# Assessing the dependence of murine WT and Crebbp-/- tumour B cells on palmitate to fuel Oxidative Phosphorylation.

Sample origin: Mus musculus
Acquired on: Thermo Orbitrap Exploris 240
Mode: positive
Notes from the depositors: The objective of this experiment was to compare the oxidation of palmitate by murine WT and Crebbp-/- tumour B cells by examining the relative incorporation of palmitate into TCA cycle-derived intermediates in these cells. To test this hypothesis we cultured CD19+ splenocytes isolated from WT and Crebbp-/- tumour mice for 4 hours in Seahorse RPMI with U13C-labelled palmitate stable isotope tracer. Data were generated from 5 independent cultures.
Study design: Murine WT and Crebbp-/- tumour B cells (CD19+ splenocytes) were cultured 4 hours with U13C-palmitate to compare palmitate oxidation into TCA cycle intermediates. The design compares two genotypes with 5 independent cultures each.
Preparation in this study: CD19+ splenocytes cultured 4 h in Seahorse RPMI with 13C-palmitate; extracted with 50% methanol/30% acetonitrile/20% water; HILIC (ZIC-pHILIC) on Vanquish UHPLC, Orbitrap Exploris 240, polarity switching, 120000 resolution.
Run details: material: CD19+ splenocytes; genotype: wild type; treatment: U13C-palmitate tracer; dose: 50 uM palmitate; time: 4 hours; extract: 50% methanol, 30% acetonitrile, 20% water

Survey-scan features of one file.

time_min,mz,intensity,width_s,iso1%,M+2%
14.80,376.018,5.0e4,19,-,-
14.82,218.949,1.0e5,24,-,-
14.82,144.927,6.1e4,19,-,-
14.82,326.852,5.2e4,18,-,-
14.82,340.041,5.2e4,14,-,-
14.83,202.922,4.6e5,20,-,-
14.83,268.893,3.7e5,15,-,-
14.83,164.930,2.7e5,20,-,-
14.83,296.052,1.8e5,20,10,-
14.83,292.908,6.4e4,10,-,-
14.83,242.914,6.1e4,13,-,-
14.83,226.937,5.4e4,18,-,-
14.85,95.061,8.3e5,10,-,-
14.85,186.912,2.8e5,14,-,-
14.85,263.146,2.0e5,55,12,-
14.85,828.424,5.7e4,12,-,-
14.85,204.923,5.0e4,12,-,-
14.87,226.904,2.5e5,12,-,-
14.87,308.886,2.2e5,13,-,-
14.87,180.964,1.3e5,15,-,-
14.87,402.016,1.2e5,10,-,-
14.87,250.892,7.9e4,10,-,-
14.87,206.943,7.7e4,10,-,-
14.87,286.928,7.5e4,9,-,-
14.88,374.858,2.0e5,10,-,-
14.88,266.897,1.8e5,9,-,-
14.88,484.896,1.6e5,9,-,-
14.88,362.023,1.5e5,16,-,-
14.88,414.850,1.1e5,9,-,-
14.88,480.822,8.4e4,9,-,-
14.88,312.908,7.9e4,8,-,-
14.88,140.972,6.9e4,51,-,-
14.88,440.829,6.8e4,9,-,-
14.88,332.869,6.6e4,8,-,-
14.88,334.865,6.2e4,10,-,-
14.88,100.078,5.4e4,45,-,-
14.90,546.794,1.2e5,7,-,-
14.90,378.880,8.6e4,8,-,-
14.90,460.841,7.4e4,7,-,-
14.90,690.806,5.3e4,8,-,-
14.90,358.881,4.9e4,9,-,-
14.90,482.823,4.8e4,6,-,-
14.90,418.848,4.7e4,8,-,-
14.91,212.102,1.8e5,9,-,-
14.93,212.105,6.4e4,21,-,-
14.93,444.851,6.0e4,8,-,-
14.96,95.061,8.4e5,4,-,-
14.96,175.133,5.2e4,34,-,-
14.98,582.273,1.3e5,45,-,-
15.04,316.188,5.2e4,21,-,-
15.05,163.133,9.2e4,136,-,-
15.07,173.078,5.6e4,5,-,-
15.08,274.899,2.3e5,7,-,-
15.08,168.941,2.0e5,6,-,-
15.08,697.824,4.8e4,6,-,-
15.08,86.097,4.7e4,17,-,-
15.10,226.905,1.8e5,16,-,-
15.10,613.340,1.4e5,14,-,-
15.10,72.759,1.3e5,4,-,-
15.10,532.834,1.0e5,11,-,-
15.10,378.879,8.2e4,17,-,-
15.10,250.949,8.0e4,14,-,-
15.11,844.776,3.0e5,13,-,-
15.11,274.918,2.9e5,7,-,-
15.11,128.949,2.7e5,14,-,-
15.11,168.952,2.7e5,10,-,-
15.11,128.947,1.9e5,5,-,-
15.11,550.838,1.5e5,11,-,-
15.11,812.805,1.4e5,10,-,-
15.11,128.933,1.4e5,16,-,-
15.11,234.930,1.4e5,14,-,-
15.11,234.933,1.3e5,7,-,-
15.11,234.967,1.1e5,12,-,-
15.11,855.767,1.0e5,8,-,-
15.11,602.350,1.0e5,12,-,-
15.11,700.798,9.4e4,10,-,-
15.11,863.816,9.2e4,15,-,-
15.11,865.788,8.8e4,9,-,-
15.11,85.220,8.1e4,12,-,-
15.11,359.922,6.5e4,6,-,-
15.11,211.952,6.3e4,5,-,-
15.13,843.305,2.3e5,12,99,-
15.13,802.817,2.2e5,9,-,-
15.13,644.340,1.7e5,9,57,-
15.13,88.979,1.7e5,5,-,-
15.13,102.974,1.3e5,13,-,-
15.13,203.085,1.3e5,70,-,-
15.13,780.834,1.2e5,5,-,-
15.13,446.838,1.2e5,7,-,-
15.13,886.799,1.1e5,8,-,-
15.13,234.867,1.0e5,13,-,-
15.13,168.915,8.1e4,13,-,-
15.13,234.940,6.9e4,13,-,-
15.13,706.841,6.4e4,9,-,-
15.13,274.847,5.9e4,13,-,-
15.13,70.755,5.6e4,10,-,-
15.14,720.776,5.8e5,11,13,-
15.14,612.838,4.8e5,11,-,-
15.14,274.902,4.2e5,11,-,-
15.14,718.803,2.8e5,7,-,-
15.14,826.740,2.6e5,9,-,-
15.14,854.296,2.6e5,8,72,-
15.14,802.785,2.0e5,7,-,-
15.14,497.856,1.7e5,12,-,-
15.14,697.323,1.7e5,8,-,-
15.14,226.994,1.5e5,12,-,-
15.14,317.916,1.4e5,13,-,-
15.14,292.876,1.4e5,11,-,-
15.14,519.838,1.3e5,11,-,-
15.14,75.201,1.2e5,10,-,-
15.14,805.761,7.5e4,7,-,-
15.14,77.644,7.2e4,12,-,-
15.16,592.805,9.3e5,11,-,-
15.16,442.901,8.5e5,12,9,-
15.16,314.903,8.1e5,12,-,-
15.16,212.033,7.8e5,14,7,-
15.16,780.804,7.2e5,10,14,-
15.16,782.776,6.6e5,11,12,-
15.16,663.848,4.6e5,9,-,-
15.16,864.786,4.5e5,9,-,-
15.16,873.804,4.5e5,9,-,-
15.16,106.972,4.3e5,17,-,-
15.16,665.821,4.0e5,11,17,-
15.16,749.803,3.7e5,11,18,-
15.16,581.838,3.7e5,9,-,-
15.16,791.794,3.5e5,10,-,-
15.16,833.786,3.3e5,8,-,-
15.16,70.317,2.9e5,11,-,-
15.16,559.856,2.8e5,7,-,-
15.16,770.314,2.7e5,11,71,-
15.16,764.740,2.6e5,10,-,-
15.16,79.648,2.5e5,10,-,-
15.16,717.332,2.4e5,8,-,-
15.16,675.341,2.3e5,10,74,-
15.16,686.332,2.1e5,10,59,-
15.16,813.776,1.7e5,8,-,-
15.16,122.058,1.6e5,14,-,-
15.16,252.025,1.5e5,14,-,-
15.16,823.297,1.5e5,12,-,-
15.16,292.921,1.2e5,11,-,-
15.16,729.794,1.2e5,10,-,-
15.16,664.350,7.1e4,10,-,-
15.16,440.829,6.9e4,11,-,-
15.16,824.768,6.4e4,17,-,-
15.16,95.219,5.6e4,5,-,-
15.17,727.821,1.0e6,12,11,-
15.17,811.804,1.0e6,10,-,-
15.17,853.795,9.8e5,8,19,-
15.17,685.830,9.3e5,10,13,-
15.17,760.794,7.4e5,13,21,-
15.17,658.775,7.3e5,12,-,-
15.17,643.839,6.6e5,9,-,-
15.17,696.821,6.2e5,10,-,-
15.17,398.885,5.7e5,12,-,-
15.17,705.839,5.4e5,9,-,-
15.17,747.831,5.3e5,10,21,-
15.17,789.822,5.3e5,10,21,-
15.17,831.813,4.9e5,9,-,-
15.17,590.856,4.4e5,8,-,-
15.17,420.867,3.9e5,11,-,-
15.17,621.857,3.5e5,8,-,-
15.17,698.769,2.5e5,10,-,-
15.17,528.856,2.5e5,6,-,-
15.17,354.896,2.5e5,11,-,-
15.17,742.758,2.3e5,10,-,-
15.17,874.305,2.1e5,7,-,-
15.17,72.759,2.0e5,8,-,-
15.17,561.829,1.9e5,9,-,-
15.17,832.314,1.8e5,6,-,-
15.17,128.934,1.6e5,14,-,-
15.17,866.759,1.6e5,7,-,-
15.17,256.059,1.6e5,24,-,-
15.17,781.305,1.5e5,11,68,-
15.17,645.812,1.4e5,9,-,-
15.17,517.865,1.3e5,7,-,-
15.17,687.803,1.2e5,13,-,-
15.17,128.964,1.2e5,6,-,-
15.17,655.332,1.1e5,12,-,-
15.17,709.785,1.1e5,16,-,-
15.17,98.311,1.0e5,8,-,-
15.17,209.973,1.0e5,9,-,-
15.17,186.957,9.9e4,12,-,-
15.17,864.813,8.5e4,11,-,-
15.17,79.725,7.8e4,12,-,-
15.17,91.422,7.1e4,11,-,-
15.17,499.830,7.1e4,10,-,-
15.17,708.314,6.9e4,15,-,-
15.17,678.771,5.6e4,9,-,-
15.17,90.201,5.3e4,7,-,-
15.17,100.721,4.8e4,7,-,-
15.19,674.839,9.8e5,9,17,-
15.19,862.813,8.5e5,11,-,-
15.19,601.848,5.6e5,9,-,-
15.19,895.786,5.1e5,9,13,-
15.19,707.812,4.2e5,10,-,-
15.19,804.758,3.7e5,12,-,-
15.19,801.314,2.9e5,9,142,-
15.19,539.847,2.7e5,10,-,-
15.19,759.323,2.6e5,12,73,-
15.19,812.305,2.5e5,9,-,-
